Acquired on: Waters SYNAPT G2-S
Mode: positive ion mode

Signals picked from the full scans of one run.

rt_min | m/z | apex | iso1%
7.22 | 245.153 | 4.1e2 | -
7.22 | 183.115 | 4.0e2 | -
7.22 | 245.111 | 3.6e2 | -
7.30 | 308.206 | 5.4e2 | -
7.30 | 140.989 | 3.3e2 | -
7.30 | 193.130 | 2.5e2 | -
7.44 | 167.057 | 2.9e2 | -
7.44 | 251.236 | 2.7e2 | -
7.44 | 277.177 | 2.6e2 | -
7.44 | 245.879 | 2.0e2 | -
7.44 | 339.156 | 1.8e2 | -
7.49 | 149.023 | 6.2e2 | -
7.49 | 184.885 | 5.8e2 | -
7.49 | 261.132 | 4.9e2 | -
7.49 | 101.964 | 3.8e2 | -
7.49 | 280.098 | 3.2e2 | -
7.49 | 125.973 | 2.5e2 | -
7.49 | 119.957 | 2.1e2 | -
7.49 | 226.160 | 1.8e2 | -
7.49 | 197.916 | 1.8e2 | -
7.49 | 203.106 | 1.7e2 | -
7.49 | 271.150 | 1.6e2 | -
7.49 | 179.105 | 1.6e2 | -
7.55 | 289.127 | 1.7e2 | -
7.55 | 287.101 | 1.3e2 | -
7.63 | 194.117 | 6.3e2 | -
7.68 | 323.181 | 8.9e2 | -
7.68 | 130.050 | 1.6e2 | -
7.68 | 114.970 | 1.4e2 | -
7.68 | 169.085 | 1.2e2 | -
7.76 | 117.960 | 1.1e3 | -
7.76 | 138.980 | 3.0e2 | -
7.76 | 127.965 | 1.4e2 | -
7.76 | 128.957 | 1.3e2 | -
7.82 | 293.173 | 2.6e2 | -
7.82 | 177.091 | 2.3e2 | -
7.82 | 101.010 | 2.2e2 | -
7.82 | 335.056 | 1.3e2 | -
7.90 | 116.974 | 5.0e2 | -
7.90 | 112.966 | 3.6e2 | -
7.90 | 239.088 | 2.6e2 | -
7.90 | 371.162 | 2.3e2 | -
7.90 | 155.155 | 1.3e2 | -
7.95 | 258.278 | 1.1e3 | -
7.95 | 133.975 | 5.9e2 | -
7.95 | 141.066 | 2.6e2 | -
7.95 | 118.965 | 2.2e2 | -
7.95 | 314.079 | 2.0e2 | -
8.01 | 186.185 | 6.2e2 | -
8.01 | 125.082 | 3.8e2 | -
8.01 | 182.961 | 3.2e2 | -
8.01 | 133.930 | 3.1e2 | -
8.01 | 291.195 | 2.4e2 | -
8.01 | 109.968 | 2.2e2 | -
8.09 | 337.104 | 8.1e2 | -
8.09 | 351.212 | 6.5e2 | -
8.09 | 259.167 | 4.6e2 | -
8.09 | 100.013 | 4.3e2 | -
8.09 | 215.889 | 4.2e2 | -
8.09 | 229.085 | 3.9e2 | -
8.09 | 291.113 | 2.2e2 | -
8.09 | 279.155 | 1.8e2 | -
8.15 | 175.132 | 5.8e2 | -
8.15 | 167.987 | 4.2e2 | -
8.15 | 167.037 | 1.0e2 | -
8.22 | 315.138 | 2.0e2 | -
8.22 | 237.109 | 2.0e2 | -
8.22 | 108.068 | 1.9e2 | -
8.22 | 215.089 | 1.8e2 | -
8.22 | 437.348 | 1.7e2 | -
8.22 | 245.876 | 1.6e2 | -
8.22 | 301.160 | 1.4e2 | -
8.28 | 271.188 | 5.7e2 | -
8.28 | 143.981 | 4.5e2 | -
8.28 | 134.071 | 2.5e2 | -
8.28 | 311.126 | 2.5e2 | -
8.28 | 178.123 | 1.9e2 | -
8.28 | 273.145 | 1.8e2 | -
8.28 | 162.100 | 1.7e2 | -
8.28 | 144.066 | 1.4e2 | -
8.28 | 373.218 | 1.3e2 | -
8.36 | 243.884 | 5.5e2 | -
8.36 | 217.885 | 3.1e2 | -
8.36 | 104.954 | 2.0e2 | -
8.42 | 100.510 | 9.4e2 | -
8.42 | 126.960 | 7.1e2 | -
8.42 | 140.961 | 3.0e2 | -
8.42 | 185.115 | 2.7e2 | -
8.42 | 142.991 | 2.3e2 | -
8.42 | 228.232 | 2.0e2 | -
8.42 | 110.072 | 1.6e2 | -
8.47 | 236.173 | 8.9e2 | -
8.47 | 143.959 | 6.5e2 | -
8.47 | 142.985 | 3.2e2 | -
8.47 | 201.074 | 2.3e2 | -
8.55 | 165.991 | 6.9e2 | -
8.55 | 263.198 | 3.5e2 | -
8.55 | 116.971 | 3.1e2 | -
8.55 | 331.208 | 2.6e2 | -
8.55 | 137.107 | 1.9e2 | -
8.61 | 102.954 | 6.1e2 | -
8.61 | 385.177 | 4.9e2 | -
8.61 | 174.090 | 3.9e2 | -
8.61 | 163.074 | 3.9e2 | -
8.61 | 118.065 | 3.9e2 | -
8.61 | 213.109 | 3.7e2 | -
8.61 | 132.062 | 3.2e2 | -
8.69 | 614.359 | 5.4e2 | -
8.69 | 101.957 | 2.9e2 | -
8.74 | 291.231 | 5.6e2 | -
8.74 | 277.214 | 4.3e2 | -
8.74 | 334.067 | 4.3e2 | -
8.82 | 231.121 | 1.5e2 | -
8.82 | 566.333 | 1.5e2 | -
8.88 | 317.123 | 3.9e2 | -
8.88 | 508.383 | 3.1e2 | -
8.88 | 233.077 | 2.5e2 | -
8.88 | 101.509 | 2.4e2 | -
8.94 | 551.433 | 3.6e2 | -
8.94 | 128.958 | 1.7e2 | -
9.02 | 771.484 | 1.3e3 | -
9.02 | 138.981 | 2.5e2 | -
9.07 | 313.213 | 1.1e3 | -
9.07 | 376.254 | 1.1e3 | -
9.07 | 199.181 | 5.1e2 | -
9.07 | 550.431 | 5.0e2 | -
9.07 | 107.060 | 1.5e2 | -
9.15 | 151.087 | 2.2e2 | -
9.15 | 225.043 | 1.5e2 | -
9.15 | 120.081 | 1.2e2 | -
9.21 | 313.234 | 3.0e2 | -
9.29 | 398.240 | 2.3e2 | -
9.29 | 274.171 | 1.7e2 | -
9.29 | 104.071 | 1.6e2 | -
9.34 | 334.065 | 4.6e2 | -
9.34 | 201.073 | 3.4e2 | -
9.34 | 195.124 | 2.8e2 | -
9.34 | 413.268 | 2.8e2 | -
9.34 | 125.071 | 2.0e2 | -
9.34 | 114.092 | 1.7e2 | -
9.34 | 373.214 | 1.4e2 | -
9.40 | 219.137 | 4.9e2 | -
9.40 | 331.208 | 3.4e2 | -
9.40 | 347.183 | 2.6e2 | -
9.40 | 136.021 | 2.1e2 | -
9.40 | 622.471 | 1.9e2 | -
9.40 | 231.123 | 1.6e2 | -
9.40 | 333.151 | 1.6e2 | -
9.48 | 237.183 | 4.6e2 | -
9.48 | 735.521 | 3.1e2 | -
9.48 | 305.157 | 2.0e2 | -
9.48 | 284.293 | 1.2e2 | -
9.54 | 184.889 | 8.7e2 | -
9.54 | 327.227 | 7.8e2 | -
9.54 | 245.101 | 6.7e2 | -
9.54 | 371.252 | 4.7e2 | -
9.54 | 271.187 | 3.6e2 | -
9.54 | 366.139 | 2.5e2 | -
9.54 | 346.787 | 1.7e2 | -
9.61 | 487.358 | 1.1e3 | -
9.61 | 256.263 | 8.8e2 | -
9.61 | 337.234 | 7.3e2 | -
9.61 | 171.099 | 5.4e2 | -
9.61 | 245.113 | 3.3e2 | -
9.61 | 314.078 | 1.9e2 | -
9.61 | 377.121 | 1.5e2 | -
9.61 | 187.091 | 1.3e2 | -
9.61 | 362.760 | 1.1e2 | -
9.67 | 793.565 | 5.9e2 | -
9.67 | 137.108 | 4.1e2 | -
9.67 | 138.055 | 2.8e2 | -
9.67 | 335.058 | 1.2e2 | -
9.75 | 200.863 | 5.8e2 | -
9.75 | 282.221 | 5.3e2 | -
9.75 | 361.145 | 4.5e2 | -
9.75 | 216.837 | 2.8e2 | -
9.75 | 343.294 | 2.8e2 | -
9.75 | 239.089 | 2.7e2 | -
9.75 | 236.175 | 1.9e2 | -
9.75 | 249.181 | 1.3e2 | -
9.75 | 395.237 | 1.2e2 | -
9.81 | 301.075 | 6.8e2 | -
9.81 | 236.170 | 3.2e2 | -
9.81 | 350.252 | 1.8e2 | -
9.81 | 176.118 | 1.8e2 | -
9.86 | 122.096 | 4.4e2 | -
9.86 | 174.128 | 4.3e2 | -
9.86 | 293.173 | 1.8e2 | -
9.86 | 177.113 | 1.7e2 | -
9.86 | 249.221 | 1.6e2 | -
9.86 | 220.113 | 1.4e2 | -
9.94 | 327.099 | 7.4e2 | -
9.94 | 315.177 | 3.7e2 | -
9.94 | 271.152 | 3.4e2 | -
9.94 | 233.076 | 2.1e2 | -
9.94 | 359.104 | 2.0e2 | -
9.94 | 352.811 | 1.8e2 | -
9.94 | 501.376 | 1.7e2 | -
9.94 | 110.007 | 1.6e2 | -
10.00 | 311.126 | 1.1e3 | -
